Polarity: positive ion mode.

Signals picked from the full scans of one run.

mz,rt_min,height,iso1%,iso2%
553.553,17.26,3.1e1,-,-
494.469,17.26,2.6e1,-,-
573.513,17.26,2.2e1,-,-
823.551,17.26,1.7e1,-,-
514.527,17.26,1.7e1,-,-
657.623,17.26,1.6e1,-,-
682.640,17.26,1.5e1,-,-
707.725,17.26,1.1e1,-,-
526.417,17.26,1.0e1,-,-
835.752,17.26,9.1e0,-,-
524.525,17.27,4.9e1,-,-
569.587,17.27,3.4e1,-,-
598.621,17.27,3.1e1,-,-
355.281,17.27,3.0e1,-,-
583.604,17.27,2.9e1,-,-
217.108,17.27,1.9e1,-,-
530.461,17.27,1.2e1,-,-
644.611,17.28,4.7e1,-,-
688.673,17.28,4.0e1,-,-
666.695,17.28,3.6e1,-,-
487.362,17.28,3.5e1,37,-
603.561,17.28,3.1e1,-,-
675.672,17.28,3.0e1,-,-
684.650,17.28,2.1e1,-,-
705.691,17.28,1.5e1,-,-
462.848,17.28,1.2e1,-,-
628.579,17.28,3.6e1,62,-
700.666,17.28,2.8e1,-,-
570.602,17.28,2.3e1,-,-
508.931,17.28,2.3e1,-,-
102.090,17.28,1.9e1,-,-
666.824,17.28,1.6e1,-,-
877.863,17.28,1.2e1,-,-
809.865,17.28,1.1e1,-,-
593.587,17.29,4.9e1,-,-
595.600,17.29,4.2e1,-,-
680.704,17.29,3.3e1,-,-
623.642,17.29,3.1e1,-,-
182.190,17.29,2.8e1,-,-
702.855,17.29,2.8e1,-,-
619.442,17.29,2.5e1,-,-
537.908,17.29,2.4e1,-,-
625.537,17.29,2.3e1,-,-
601.538,17.29,2.0e1,-,-
511.511,17.29,2.0e1,-,-
507.470,17.29,1.5e1,-,-
414.277,17.29,1.4e1,-,-
766.736,17.29,1.3e1,-,-
685.670,17.29,1.1e1,-,-
574.541,17.30,3.7e1,-,-
518.470,17.30,2.1e1,-,-
802.796,17.30,2.0e1,-,-
559.500,17.30,1.8e1,-,-
721.740,17.30,1.7e1,-,-
705.838,17.30,1.5e1,-,-
304.976,17.31,3.7e1,-,-
611.635,17.31,2.7e1,-,-
339.341,17.31,1.9e1,-,-
197.977,17.31,1.8e1,-,-
643.602,17.31,1.8e1,-,-
633.626,17.32,3.4e1,-,-
525.513,17.32,2.7e1,-,-
702.868,17.32,2.7e1,-,-
584.607,17.32,2.6e1,-,-
605.903,17.32,2.4e1,-,-
570.483,17.32,2.2e1,-,-
673.883,17.32,2.0e1,-,-
1022.660,17.32,1.5e1,-,-
273.171,17.33,4.7e1,-,-
656.615,17.33,3.0e1,-,-
716.706,17.33,2.7e1,64,-
105.957,17.33,1.1e1,-,-
274.168,17.33,9.1e0,-,-
624.645,17.34,4.8e1,-,-
565.543,17.34,2.9e1,-,-
569.596,17.34,2.8e1,-,-
523.510,17.34,2.6e1,-,-
612.647,17.34,2.5e1,-,-
672.647,17.34,4.2e1,55,-
614.568,17.34,4.1e1,-,-
574.532,17.34,3.4e1,-,-
455.318,17.34,3.4e1,-,-
645.619,17.34,2.7e1,-,-
535.508,17.34,2.4e1,-,-
533.484,17.34,2.1e1,-,-
587.535,17.34,2.0e1,-,-
599.528,17.34,1.6e1,-,-
492.445,17.34,1.6e1,-,-
103.959,17.34,1.5e1,-,-
688.679,17.35,4.1e1,-,-
663.663,17.35,3.2e1,-,-
631.601,17.35,2.9e1,-,-
556.576,17.35,2.5e1,-,-
691.689,17.35,2.5e1,-,-
634.874,17.35,2.4e1,-,-
217.105,17.35,2.3e1,-,-
401.940,17.36,3.4e1,-,-
619.601,17.36,3.3e1,-,-
661.647,17.36,3.0e1,-,-
675.659,17.36,2.8e1,-,-
718.717,17.36,2.7e1,-,-
716.721,17.36,2.1e1,-,-
545.484,17.36,2.0e1,-,-
569.849,17.36,2.0e1,-,-
601.550,17.36,1.9e1,-,-
584.495,17.36,1.8e1,-,-
339.348,17.36,1.3e1,-,-
557.482,17.36,1.1e1,-,-
466.430,17.36,1.1e1,-,-
456.454,17.36,1.0e1,-,-
609.619,17.37,4.4e1,-,-
692.707,17.37,3.6e1,-,-
498.903,17.37,2.8e1,-,-
528.547,17.37,2.0e1,-,-
548.516,17.38,4.7e1,-,-
534.500,17.38,3.9e1,-,-
614.558,17.38,3.2e1,-,-
433.339,17.38,2.2e1,-,-
649.650,17.39,4.3e1,-,-
546.506,17.39,4.2e1,-,-
229.141,17.39,3.5e1,-,-
656.633,17.39,3.2e1,-,-
520.488,17.39,2.8e1,-,-
487.366,17.39,2.6e1,-,-
679.712,17.39,2.1e1,-,-
657.617,17.39,2.0e1,-,-
544.487,17.39,2.0e1,-,-
413.278,17.39,4.0e1,-,-
551.539,17.39,3.4e1,-,-
565.561,17.39,3.3e1,-,-
635.639,17.39,3.3e1,-,-
637.638,17.39,3.3e1,-,-
186.146,17.39,1.7e1,-,-
517.449,17.39,1.2e1,-,-
553.556,17.40,3.3e1,-,-
537.916,17.40,2.7e1,-,-
518.461,17.40,1.8e1,-,-
736.723,17.40,1.7e1,-,-
731.742,17.40,1.5e1,-,-
717.699,17.40,1.4e1,-,-
651.673,17.41,3.2e1,-,-
537.518,17.41,3.1e1,-,-
518.473,17.41,2.1e1,-,-
570.605,17.41,2.1e1,-,-
643.598,17.41,1.7e1,-,-
841.828,17.41,1.3e1,-,-
602.564,17.42,4.5e1,-,-
215.126,17.42,3.5e1,-,-
510.501,17.42,3.2e1,-,-
605.891,17.42,2.5e1,-,-
562.530,17.43,4.6e1,-,-
338.342,17.43,4.1e1,-,-
419.319,17.43,2.6e1,-,-
667.687,17.43,2.4e1,-,-
702.863,17.43,2.4e1,-,-
714.706,17.43,2.3e1,61,-
506.468,17.43,2.2e1,-,-
598.538,17.43,2.0e1,-,-
730.729,17.43,1.8e1,-,-
422.349,17.43,1.7e1,-,-
773.830,17.43,1.6e1,-,-
701.672,17.43,1.5e1,-,-
812.811,17.43,1.1e1,-,-
129.992,17.44,4.5e1,-,-
574.532,17.44,4.4e1,-,-
600.553,17.44,4.3e1,-,-
628.587,17.44,3.1e1,-,-
561.519,17.44,2.6e1,-,-
615.568,17.44,2.4e1,-,-
498.499,17.44,2.1e1,-,-
802.800,17.44,1.8e1,-,-
741.719,17.44,1.1e1,-,-
676.672,17.45,4.9e1,50,-
586.531,17.45,3.2e1,-,-
823.562,17.45,3.2e1,-,-
614.575,17.45,3.1e1,-,-
566.894,17.45,2.9e1,-,-
547.506,17.45,1.9e1,-,-
697.638,17.45,1.3e1,-,-
630.601,17.45,4.7e1,-,-
623.637,17.45,4.6e1,-,-
588.541,17.45,4.6e1,-,-
635.624,17.45,4.6e1,-,-
637.649,17.45,3.7e1,-,-
656.618,17.45,3.5e1,-,-
670.640,17.45,2.8e1,65,-
399.304,17.45,2.7e1,-,-
720.736,17.45,2.7e1,-,-
496.490,17.45,2.6e1,-,-
659.629,17.45,2.6e1,-,-
816.593,17.45,1.5e1,-,-
560.521,17.46,4.1e1,-,-
600.562,17.46,3.6e1,-,-
589.549,17.46,3.2e1,-,-
304.974,17.46,3.0e1,-,-
728.714,17.46,2.2e1,-,-
102.092,17.46,1.8e1,-,-
585.513,17.46,1.5e1,-,-
464.420,17.46,1.4e1,-,-
450.398,17.46,1.1e1,-,-
880.824,17.46,1.0e1,-,-
413.272,17.47,4.1e1,-,-
629.579,17.47,1.8e1,-,-
480.451,17.47,1.8e1,-,-
527.540,17.47,1.6e1,-,-
197.978,17.47,1.5e1,-,-
607.587,17.48,4.3e1,-,-
579.575,17.48,3.5e1,-,-
563.537,17.48,3.4e1,-,-
498.910,17.48,3.3e1,-,-
462.853,17.48,1.3e1,-,-
524.517,17.49,4.3e1,-,-
665.679,17.49,3.2e1,-,-
675.661,17.49,2.5e1,-,-
537.910,17.49,2.3e1,-,-
484.483,17.49,2.2e1,-,-
599.528,17.49,2.0e1,-,-
482.469,17.49,1.8e1,-,-
691.702,17.49,1.8e1,-,-
526.534,17.50,4.0e1,-,-
688.664,17.50,3.4e1,-,-
680.710,17.50,3.2e1,-,-
542.570,17.50,2.3e1,-,-
653.685,17.50,1.9e1,-,-
541.554,17.50,1.9e1,-,-
257.137,17.50,1.5e1,-,-
616.574,17.50,4.5e1,59,-
666.690,17.50,3.7e1,-,-
589.557,17.50,2.6e1,-,-
546.497,17.50,2.5e1,-,-
625.533,17.50,2.2e1,-,-
535.497,17.50,1.8e1,-,-
457.315,17.50,1.6e1,-,-
909.799,17.50,1.3e1,-,-
315.175,17.50,1.1e1,-,-
105.957,17.50,1.0e1,-,-
619.595,17.51,3.3e1,-,-
605.904,17.51,2.8e1,-,-
528.544,17.51,2.5e1,-,-
756.751,17.51,1.5e1,-,-
678.686,17.52,4.2e1,-,-
651.656,17.52,3.4e1,-,-
102.126,17.52,3.2e1,-,-
496.486,17.52,2.7e1,-,-
705.711,17.52,1.8e1,-,-
442.314,17.52,1.6e1,-,-
543.451,17.52,1.3e1,-,-
513.533,17.52,1.1e1,-,-
623.445,17.53,2.8e1,-,-
506.476,17.53,2.6e1,-,-
508.939,17.53,1.9e1,-,-
638.657,17.54,4.9e1,-,-
536.518,17.54,4.7e1,-,-
522.505,17.54,3.7e1,-,-
686.651,17.54,3.2e1,-,-
525.525,17.54,2.6e1,-,-
598.623,17.54,2.5e1,-,-
726.694,17.54,1.9e1,-,-
576.926,17.54,1.2e1,-,-
574.540,17.55,4.7e1,-,-
642.603,17.55,4.0e1,-,-
688.678,17.55,3.6e1,-,-
534.507,17.55,3.5e1,-,-
690.684,17.55,3.5e1,69,-
304.977,17.55,3.2e1,-,-
702.699,17.55,3.1e1,-,-
663.674,17.55,3.1e1,-,-
572.514,17.55,2.9e1,-,-
631.600,17.55,2.4e1,-,-
702.870,17.55,2.2e1,-,-
454.442,17.55,1.0e1,-,-
635.643,17.56,4.2e1,-,-
621.613,17.56,3.8e1,-,-
512.525,17.56,3.2e1,-,-
605.594,17.56,3.1e1,-,-
537.920,17.56,2.5e1,-,-
675.661,17.56,2.3e1,-,-
654.606,17.56,2.2e1,-,-
217.106,17.56,2.0e1,-,-
585.499,17.56,2.0e1,-,-
421.337,17.56,1.8e1,-,-
339.342,17.56,1.0e1,-,-
658.624,17.56,3.5e1,-,-
684.637,17.56,3.0e1,-,-
520.492,17.56,2.6e1,-,-
443.336,17.56,2.5e1,-,-
558.504,17.56,2.4e1,-,-
741.880,17.56,2.3e1,-,-
521.487,17.56,2.3e1,-,-
587.522,17.56,2.2e1,-,-
673.652,17.56,2.0e1,-,-
531.478,17.56,1.6e1,-,-
102.129,17.57,3.5e1,-,-
656.623,17.57,3.3e1,-,-
182.189,17.57,3.2e1,-,-
565.550,17.57,2.9e1,-,-
575.540,17.57,2.5e1,-,-
532.491,17.57,2.1e1,-,-
693.707,17.57,1.6e1,-,-
259.161,17.57,1.1e1,-,-
692.713,17.58,3.4e1,-,-
680.700,17.58,2.9e1,-,-
702.685,17.58,2.7e1,-,-
365.886,17.58,2.3e1,-,-
507.461,17.58,2.2e1,-,-
629.586,17.58,1.7e1,-,-
471.331,17.58,1.3e1,-,-
630.590,17.59,3.9e1,-,-
186.150,17.59,2.8e1,-,-
1221.729,17.59,2.2e1,-,-
834.737,17.59,1.5e1,-,-
822.976,17.59,1.2e1,-,-
530.838,17.60,2.9e1,-,-
678.679,17.61,3.7e1,-,-
112.087,17.61,1.6e1,-,-
555.567,17.61,1.5e1,-,-
586.522,17.61,2.4e1,-,-
598.835,17.61,1.9e1,-,-
722.918,17.61,1.7e1,-,-
590.558,17.62,4.5e1,-,-
229.145,17.62,4.1e1,-,-
633.612,17.62,3.0e1,-,-
977.792,17.62,2.1e1,-,-
197.976,17.62,1.9e1,-,-
848.890,17.62,1.5e1,-,-
609.604,17.63,3.5e1,-,-
841.810,17.63,2.7e1,-,-
523.503,17.63,1.9e1,-,-
644.622,17.64,3.4e1,-,-
823.528,17.64,2.4e1,-,-
1385.739,17.64,2.1e1,-,-
1482.676,17.64,2.0e1,-,-
535.496,17.64,1.9e1,-,-
676.673,17.65,3.9e1,-,-
690.685,17.65,2.9e1,-,-
1586.675,17.65,2.6e1,-,-
1045.781,17.65,2.6e1,-,-
512.521,17.65,1.9e1,-,-
586.531,17.65,1.8e1,-,-
735.776,17.65,1.8e1,-,-
1211.703,17.65,1.4e1,-,-
537.910,17.66,4.7e1,-,-
1210.743,17.66,3.8e1,-,-
1074.738,17.66,3.6e1,-,-
909.789,17.66,2.4e1,-,-
431.916,17.66,2.3e1,-,-
1113.741,17.66,2.2e1,-,-
1353.774,17.66,2.1e1,-,-
571.494,17.66,1.9e1,-,-
1007.752,17.66,1.8e1,-,-
627.564,17.66,1.4e1,-,-
945.847,17.67,4.5e1,-,-
1278.718,17.67,3.6e1,-,-
622.440,17.67,3.3e1,-,-
975.831,17.67,3.0e1,-,-
600.545,17.67,3.0e1,-,-
678.697,17.67,2.8e1,-,-
773.817,17.67,2.8e1,-,-
803.810,17.67,1.6e1,-,-
666.821,17.67,4.9e1,-,-
610.631,17.67,4.7e1,-,-
1346.699,17.67,3.5e1,-,-
1221.742,17.67,3.5e1,92,-
1382.760,17.67,3.3e1,-,-
1285.782,17.67,3.2e1,-,-
548.510,17.67,3.1e1,-,-
706.730,17.67,2.4e1,-,-
556.578,17.67,2.4e1,-,-
1008.800,17.67,2.3e1,-,-
940.807,17.67,2.1e1,-,-
1550.634,17.67,1.9e1,-,-
1754.613,17.67,1.6e1,-,-
1081.820,17.68,4.3e1,-,-
413.269,17.68,3.2e1,-,-
1450.762,17.68,3.1e1,-,-
1421.802,17.68,2.8e1,-,-
1790.642,17.68,1.8e1,-,-
1686.611,17.68,1.6e1,-,-
677.564,17.68,1.6e1,-,-
1013.833,17.69,4.3e1,-,-
674.667,17.69,4.1e1,-,-
652.668,17.69,3.7e1,-,-
1450.726,17.69,3.1e1,-,-
1043.795,17.69,3.1e1,-,-
1414.702,17.69,2.6e1,-,-
1181.739,17.69,2.3e1,-,-
573.487,17.69,2.1e1,-,-
714.691,17.69,2.0e1,-,-
1618.639,17.69,1.8e1,-,-
1038.722,17.69,1.5e1,-,-
1383.729,17.69,1.3e1,-,-
870.794,17.70,4.9e1,-,-
1142.737,17.70,4.7e1,-,-
1314.762,17.70,4.4e1,51,-
1246.755,17.70,4.2e1,-,-
609.450,17.70,3.8e1,-,-
588.544,17.70,3.7e1,-,-
688.677,17.70,3.0e1,-,-
1210.722,17.70,2.9e1,-,-
1236.714,17.70,2.3e1,-,-
